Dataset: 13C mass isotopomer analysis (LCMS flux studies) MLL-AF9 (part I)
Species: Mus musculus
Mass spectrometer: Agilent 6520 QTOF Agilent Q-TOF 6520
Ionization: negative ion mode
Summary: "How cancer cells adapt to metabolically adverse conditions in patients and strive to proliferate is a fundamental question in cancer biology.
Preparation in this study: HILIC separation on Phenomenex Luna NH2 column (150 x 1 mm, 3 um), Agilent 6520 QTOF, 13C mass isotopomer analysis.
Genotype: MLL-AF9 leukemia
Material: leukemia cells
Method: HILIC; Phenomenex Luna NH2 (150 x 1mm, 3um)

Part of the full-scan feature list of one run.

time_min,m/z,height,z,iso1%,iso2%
6.63,845.569,3.6e3,-,-,-
6.63,345.102,2.2e3,-,-,-
6.63,467.171,1.9e3,-,-,-
6.63,850.585,1.9e3,1,46,-
6.63,193.055,1.5e3,-,-,-
6.65,154.946,2.3e3,-,-,-
6.67,360.120,1.8e3,-,-,-
6.67,777.538,1.5e3,-,-,-
6.68,803.545,1.9e3,-,-,-
6.68,256.233,1.5e3,-,-,-
6.70,211.079,2.4e3,-,-,-
6.70,117.055,2.0e3,-,-,-
6.70,272.100,1.4e3,-,-,-
6.72,407.156,3.5e3,1,29,-
6.72,241.118,3.3e3,-,-,-
6.75,392.090,2.5e3,-,-,-
6.78,196.027,2.4e3,-,-,-
6.78,345.103,2.1e3,-,-,-
6.78,173.117,1.4e3,-,-,-
6.80,181.068,2.7e3,-,-,-
6.82,852.519,1.8e3,-,-,-
6.82,241.216,1.3e3,-,-,-
6.83,172.060,1.5e3,-,-,-
6.83,828.563,1.4e3,1,67,-
6.83,788.537,1.3e3,-,-,-
6.85,193.053,1.3e3,-,-,-
6.87,214.144,1.7e3,-,-,-
6.88,392.088,3.0e3,-,-,-
6.88,445.130,2.0e3,-,-,-
6.88,467.164,1.4e3,-,-,-
6.88,265.125,1.2e3,-,-,-
6.88,236.172,1.2e3,-,-,-
6.90,187.106,2.2e3,-,-,-
6.92,388.824,1.8e3,-,-,-
6.92,345.095,1.7e3,-,-,-
6.92,763.542,1.4e3,-,-,-
6.92,323.072,1.3e3,-,-,-
6.93,390.825,1.8e3,-,-,-
6.95,761.554,1.6e3,-,-,-
6.97,855.554,5.2e3,1,54,-
6.97,515.278,1.3e3,-,-,-
6.97,386.824,1.2e3,-,-,-
6.97,392.822,1.2e3,-,-,-
6.98,426.789,1.2e3,-,-,-
7.00,395.092,1.8e3,-,-,-
7.00,696.171,1.2e3,-,-,-
7.02,857.551,1.7e3,-,-,-
7.02,939.528,1.7e3,-,-,-
7.02,317.117,1.4e3,-,-,-
7.02,439.069,1.2e3,-,-,-
7.05,522.108,2.0e3,-,-,-
7.05,443.236,1.7e3,-,-,-
7.07,466.161,1.7e3,-,-,-
7.07,697.174,1.4e3,-,-,-
7.08,740.548,3.6e3,1,52,-
7.08,599.505,1.5e3,-,-,-
7.08,368.248,1.4e3,-,-,-
7.10,383.107,2.5e3,-,-,-
7.10,163.040,1.5e3,-,-,-
7.10,199.169,1.3e3,-,-,-
7.12,243.082,1.8e3,-,-,-
7.13,653.118,2.1e3,-,-,-
7.13,271.148,1.5e3,-,-,-
7.15,705.993,3.6e3,-,-,-
7.15,1006.584,3.6e3,-,-,-
7.17,912.567,2.7e3,-,-,-
7.17,417.999,2.4e3,-,-,-
7.17,250.024,2.0e3,-,-,-
7.17,286.976,2.0e3,-,-,-
7.17,562.482,1.3e3,-,-,-
7.17,903.152,1.3e3,-,-,-
7.18,810.520,6.1e3,-,-,-
7.18,631.138,5.3e3,1,25,-
7.18,506.124,2.7e3,-,-,-
7.18,871.557,2.6e3,-,-,-
7.18,677.544,2.3e3,-,-,-
7.18,1131.601,1.9e3,-,-,-
7.18,251.103,1.7e3,-,-,-
7.18,852.564,1.4e3,-,-,-
7.20,624.065,5.9e3,-,-,-
7.20,501.072,4.9e3,-,-,-
7.20,847.545,2.7e3,-,-,-
7.20,289.060,1.7e3,-,-,-
7.20,778.136,1.4e3,-,-,-
7.22,908.587,4.6e3,-,-,-
7.22,874.095,4.0e3,1,27,37
7.22,273.000,3.5e3,-,-,-
7.22,771.061,3.0e3,1,26,-
7.22,374.035,2.5e3,-,-,-
7.22,889.584,2.3e3,1,39,-
7.22,896.075,2.3e3,1,32,40
7.22,543.014,2.2e3,-,-,-
7.22,1007.587,1.9e3,-,-,-
7.22,626.062,1.7e3,-,-,-
7.22,832.521,1.4e3,-,-,-
7.23,756.153,2.8e3,1,36,33
7.23,399.051,2.1e3,-,-,-
7.23,502.095,1.6e3,-,-,-
7.23,271.152,1.5e3,-,-,-
7.23,1006.183,1.4e3,-,-,-
7.23,633.136,1.3e3,-,-,-
7.25,272.005,2.7e3,-,-,-
7.25,560.473,2.5e3,-,-,-
7.25,503.095,2.4e3,-,-,-
7.25,646.046,2.3e3,-,-,-
7.25,881.169,2.0e3,-,-,-
7.25,502.091,1.7e3,-,-,-
7.25,1032.589,1.4e3,1,73,-
7.25,913.562,1.4e3,-,-,-
7.25,230.985,1.3e3,-,-,-
7.25,249.974,1.3e3,-,-,-
7.27,625.070,1.5e3,-,-,-
7.27,466.153,1.3e3,-,-,-
7.28,79.957,4.9e3,-,-,-
7.28,705.991,3.4e3,-,-,-
7.28,832.519,2.1e3,-,-,-
7.28,528.106,1.8e3,-,-,-
7.28,872.560,1.4e3,-,-,-
7.28,396.017,1.3e3,-,-,-
7.30,678.547,1.5e3,-,-,-
7.30,227.105,1.5e3,-,-,-
7.30,248.045,1.3e3,-,-,-
7.30,773.058,1.3e3,-,-,-
7.32,911.563,6.0e3,-,-,-
7.32,841.573,4.4e3,-,-,-
7.32,811.523,2.2e3,-,-,-
7.32,217.033,1.7e3,-,-,-
7.32,704.465,1.5e3,-,-,-
7.32,839.546,1.5e3,-,-,-
7.32,679.541,1.4e3,-,-,-
7.33,638.208,2.3e3,-,-,-
7.33,751.556,1.6e3,-,-,-
7.33,873.540,1.5e3,-,-,-
7.33,127.006,1.5e3,-,-,-
7.35,891.589,3.5e3,1,59,27
7.35,815.558,2.1e3,-,-,-
7.35,704.457,1.6e3,1,52,-
7.35,581.072,1.3e3,-,-,-
7.37,749.535,3.7e3,-,-,-
7.37,558.464,3.3e3,1,39,-
7.37,345.089,2.5e3,-,-,-
7.37,610.486,2.4e3,-,-,-
7.37,248.043,1.2e3,-,-,-
7.38,750.552,3.2e3,-,-,-
7.40,910.554,5.9e3,-,-,-
7.40,227.198,1.3e3,-,-,-
7.42,465.152,2.8e3,-,-,-
7.42,183.962,2.6e3,-,-,-
7.42,933.573,2.2e3,-,-,-
7.42,329.092,1.7e3,-,-,-
7.42,443.231,1.7e3,-,-,-
7.42,730.476,1.3e3,1,54,-
7.42,331.099,1.2e3,-,-,-
7.43,873.449,2.4e3,-,-,-
7.45,806.507,6.0e3,1,53,-
7.45,678.454,3.9e3,1,44,-
7.45,227.102,1.8e3,-,-,-
7.45,326.035,1.8e3,-,-,-
7.45,581.144,1.4e3,-,-,-
7.45,347.090,1.3e3,-,-,-
7.47,720.495,2.0e3,-,-,-
7.47,198.954,1.4e3,-,-,-
7.48,187.106,3.8e3,-,-,-
7.48,677.537,2.3e3,-,-,-
7.48,302.040,1.5e3,-,-,-
7.48,874.452,1.3e3,-,-,-
7.48,180.988,1.2e3,-,-,-
7.50,243.083,1.9e3,-,-,-
7.50,800.547,1.2e3,-,-,-
7.52,345.092,2.1e3,-,-,-
7.52,183.031,1.3e3,-,-,-
7.53,705.991,1.9e3,-,-,-
7.53,132.011,1.2e3,-,-,-
7.55,821.545,4.9e3,-,-,-
7.55,728.528,3.2e3,-,-,-
7.55,388.129,1.2e3,-,-,-
7.57,762.512,4.3e3,-,-,-
7.57,258.920,3.2e3,-,-,-
7.57,846.566,2.3e3,-,-,-
7.57,848.546,1.5e3,-,-,-
7.58,215.032,3.1e3,-,-,-
7.58,208.934,2.2e3,-,-,-
7.58,331.102,1.4e3,-,-,-
7.58,168.042,1.4e3,-,-,-
7.58,347.085,1.2e3,-,-,-
7.60,788.525,2.8e3,1,50,-
7.62,729.531,1.3e3,-,-,-
7.62,770.541,1.2e3,-,-,-
7.63,727.524,3.2e3,-,-,-
7.63,763.519,2.2e3,-,-,-
7.63,850.497,1.4e3,-,-,-
7.65,232.924,2.6e3,-,-,-
7.65,719.464,1.5e3,-,-,-
7.67,783.506,4.0e3,-,-,-
7.67,702.541,1.9e3,-,-,-
7.67,678.541,1.4e3,-,-,-
7.67,721.496,1.4e3,-,-,-
7.67,801.557,1.2e3,-,-,-
7.68,580.504,4.7e3,-,-,-
7.68,369.240,2.7e3,-,-,-
